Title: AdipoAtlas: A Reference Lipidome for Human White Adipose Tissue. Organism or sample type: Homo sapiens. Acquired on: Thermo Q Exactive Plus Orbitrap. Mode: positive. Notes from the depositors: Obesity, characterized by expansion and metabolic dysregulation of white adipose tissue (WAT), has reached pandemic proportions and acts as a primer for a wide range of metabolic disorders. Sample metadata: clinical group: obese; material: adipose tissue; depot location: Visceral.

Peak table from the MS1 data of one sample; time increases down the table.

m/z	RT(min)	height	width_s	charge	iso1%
635.616	20.72	9.0e5	11	-	-
214.095	20.73	1.8e6	11	-	-
580.538	20.73	5.0e5	10	1	19
577.517	20.75	6.9e5	11	-	-
640.587	20.75	4.4e6	11	-	-
661.516	20.77	1.7e6	11	1	40
186.044	20.77	1.1e6	179	-	-
121.123	20.77	1.1e6	141	-	-
146.980	20.78	3.5e6	11	-	-
619.527	20.78	3.2e6	9	1	38
614.572	20.78	1.4e6	12	1	43
579.534	20.78	1.2e6	11	-	-
164.013	20.78	1.1e6	123	-	-
341.305	20.78	5.8e5	9	-	-
635.501	20.78	5.8e5	10	1	40
102.092	20.79	4.7e6	3	1	7
628.600	20.79	3.2e6	8	1	39
214.085	20.82	1.8e6	17	-	-
149.023	20.84	2.5e6	3	-	-
170.066	20.87	5.9e5	112	-	-
141.000	20.88	5.3e6	3	-	-
159.030	20.88	1.2e6	31	-	-
648.628	20.91	5.8e6	10	1	47
630.618	20.91	2.0e6	9	1	61
687.587	20.91	7.0e5	10	1	19
1319.236	20.91	6.5e5	5	1	35
789.684	20.91	5.3e5	13	-	-
820.663	20.91	5.2e5	10	1	41
141.000	20.92	5.5e6	3	-	-
214.095	20.92	1.8e6	4	-	-
159.030	20.92	1.2e6	7	-	-
214.085	20.93	2.1e6	7	-	-
686.584	20.94	1.3e6	10	-	-
1318.233	20.94	5.4e5	6	-	-
214.085	20.95	1.9e6	13	-	-
823.666	20.96	2.3e6	15	1	56
891.653	20.97	6.1e5	14	1	54
146.980	20.99	3.2e6	7	-	-
214.095	20.99	1.4e6	14	-	-
103.956	20.99	1.1e6	5	-	-
540.293	20.99	5.8e5	15	1	29
118.065	21.00	2.0e6	17	-	-
146.980	21.02	3.0e6	3	-	-
214.085	21.02	1.8e6	10	-	-
159.030	21.04	1.1e6	4	-	-
160.023	21.04	9.1e5	32	-	-
212.074	21.05	2.4e6	98	-	-
215.089	21.05	1.8e6	13	-	-
687.553	21.06	7.0e5	11	-	-
708.613	21.06	6.7e5	13	1	48
974.749	21.06	5.0e5	7	1	53
146.980	21.07	3.5e6	2	-	-
660.569	21.07	6.5e5	12	1	45
996.731	21.07	6.4e5	9	1	59
103.956	21.07	1.2e6	8	-	-
214.084	21.08	2.3e6	14	-	-
644.595	21.12	4.8e6	11	1	42
199.189	21.12	1.8e6	14	-	-
622.613	21.13	3.2e6	10	1	44
1292.217	21.13	5.0e5	6	1	82
604.602	21.13	1.4e6	9	1	33
682.597	21.13	1.3e6	10	1	47
631.621	21.13	8.1e5	10	-	-
214.095	21.15	1.6e6	17	-	-
118.065	21.17	1.9e6	4	-	-
648.628	21.18	5.0e6	10	1	49
867.704	21.19	5.7e5	25	1	54
630.618	21.20	1.6e6	10	-	-
686.584	21.20	1.2e6	11	1	48
158.964	21.20	7.0e5	48	-	-
125.986	21.21	1.3e6	235	-	-
828.683	21.22	5.0e5	30	-	-
146.980	21.23	3.2e6	4	-	-
118.065	21.24	1.8e6	7	-	-
215.089	21.24	1.8e6	24	-	-
214.096	21.25	1.7e6	4	-	-
214.085	21.26	1.6e6	12	-	-
621.637	21.29	8.4e5	10	1	23
643.619	21.29	5.1e5	8	1	24
854.699	21.30	5.8e5	21	-	-
149.023	21.31	2.9e6	28	-	-
620.634	21.32	1.9e6	9	-	-
642.616	21.32	1.1e6	9	-	-
146.980	21.33	3.1e6	4	-	-
841.715	21.34	7.0e5	19	-	-
893.720	21.34	6.6e5	34	1	57
102.092	21.35	3.4e6	29	-	-
834.679	21.35	1.2e6	10	1	49
214.095	21.39	1.5e6	13	-	-
102.092	21.40	2.8e6	5	-	-
214.084	21.41	1.8e6	12	-	-
146.980	21.45	3.2e6	4	-	-
905.669	21.45	1.6e6	14	1	59
184.073	21.45	5.9e5	15	-	-
853.655	21.45	5.1e5	10	1	64
118.065	21.46	1.9e6	21	-	-
114.092	21.47	1.8e6	26	-	-
103.956	21.48	1.1e6	6	-	-
141.000	21.49	5.2e6	6	-	-
214.084	21.49	1.8e6	10	-	-
102.092	21.51	2.3e6	8	-	-
843.704	21.53	9.5e5	10	1	49
870.723	21.53	9.4e5	18	1	35
146.980	21.55	3.2e6	5	-	-
214.095	21.56	1.5e6	10	-	-
869.720	21.56	1.5e6	18	-	-
684.613	21.56	8.1e5	11	1	47
864.765	21.56	6.1e5	17	1	65
689.569	21.57	7.3e5	11	1	40
658.610	21.58	2.2e6	10	1	46
636.629	21.59	1.3e6	10	1	47
214.095	21.62	1.7e6	13	-	-
214.085	21.63	1.9e6	11	-	-
145.017	21.64	9.2e5	217	-	-
214.084	21.66	1.9e6	15	-	-
214.085	21.67	2.0e6	8	-	-
890.780	21.68	7.5e5	22	1	56
895.735	21.69	1.9e6	16	1	63
921.751	21.69	6.0e5	24	1	65
741.600	21.70	1.3e6	17	1	49
102.092	21.71	3.3e6	32	-	-
146.980	21.71	3.1e6	9	-	-
141.000	21.72	5.3e6	4	-	-
118.065	21.74	1.9e6	6	-	-
146.980	21.76	3.1e6	3	-	-
103.956	21.76	1.2e6	16	-	-
634.649	21.77	2.8e6	10	1	50
656.631	21.77	1.5e6	10	1	49
647.558	21.77	7.9e5	11	1	50
737.648	21.77	7.4e5	16	-	-
736.644	21.79	1.2e6	17	-	-
118.065	21.80	1.9e6	10	-	-
103.956	21.82	1.1e6	4	-	-
149.023	21.83	3.1e6	38	-	-
214.095	21.83	1.5e6	5	-	-
141.000	21.83	5.5e6	4	-	-
146.980	21.85	3.1e6	12	-	-
710.629	21.88	1.0e6	11	1	45
715.584	21.89	9.9e5	23	-	-
767.615	21.89	8.6e5	18	-	-
829.714	21.89	5.1e5	22	-	-
114.092	21.90	1.7e6	30	-	-
164.013	21.91	1.1e6	92	-	-
214.084	21.93	2.1e6	11	-	-
103.956	21.93	1.1e6	71	-	-
788.675	21.95	6.5e5	12	1	64
762.660	21.96	8.2e5	19	1	47
793.631	21.96	7.7e5	9	1	43
118.065	21.96	2.0e6	11	-	-
403.357	21.98	1.1e6	12	1	29
806.710	21.99	2.2e6	9	-	-
146.980	22.00	3.2e6	13	-	-
805.706	22.02	3.9e6	9	-	-
149.023	22.02	3.1e6	26	-	-
807.713	22.02	6.2e5	10	1	29
672.626	22.03	4.1e6	10	1	42
650.644	22.03	2.2e6	10	1	50
827.688	22.03	5.1e5	10	-	-
632.634	22.03	7.3e5	11	1	55
814.691	22.06	5.5e5	12	-	-
164.921	22.06	5.1e5	147	-	-
214.095	22.07	1.4e6	13	-	-
699.595	22.09	1.4e6	8	1	47
721.577	22.09	1.3e6	9	1	50
819.647	22.09	5.4e5	12	1	52
214.085	22.10	2.2e6	9	-	-
215.089	22.12	1.9e6	39	-	-
214.095	22.12	1.6e6	19	-	-
220.934	22.12	7.5e5	158	-	-
226.951	22.13	4.0e6	87	-	-
141.000	22.15	5.7e6	7	-	-
158.964	22.16	9.4e5	35	-	-
288.922	22.17	1.1e6	182	-	-
214.084	22.19	2.2e6	17	-	-
591.496	22.22	7.6e5	74	1	43
146.980	22.25	2.9e6	7	-	-
160.023	22.28	9.0e5	48	-	-
897.751	22.29	3.0e6	11	1	60
871.736	22.29	1.4e6	8	1	64
892.796	22.29	1.1e6	11	1	58
913.725	22.29	6.2e5	9	1	66
923.767	22.30	1.0e6	12	1	66
866.780	22.30	5.1e5	13	-	-
118.065	22.35	1.9e6	17	-	-
976.778	22.35	6.0e5	10	1	61
702.616	22.35	5.6e5	9	-	-
688.648	22.36	6.8e5	10	-	-
686.642	22.39	5.1e6	10	1	46
214.084	22.39	2.0e6	9	-	-
744.619	22.39	1.2e6	13	-	-
199.189	22.41	1.8e6	64	-	-
664.660	22.41	3.8e6	9	1	48
646.649	22.41	1.3e6	9	-	-
718.603	22.41	5.8e5	10	-	-
738.660	22.45	3.9e6	11	1	49
743.615	22.45	2.6e6	12	-	-
712.644	22.45	1.8e6	10	1	42
717.600	22.45	1.1e6	11	-	-
759.589	22.45	8.8e5	13	-	-
647.653	22.45	6.4e5	9	1	26
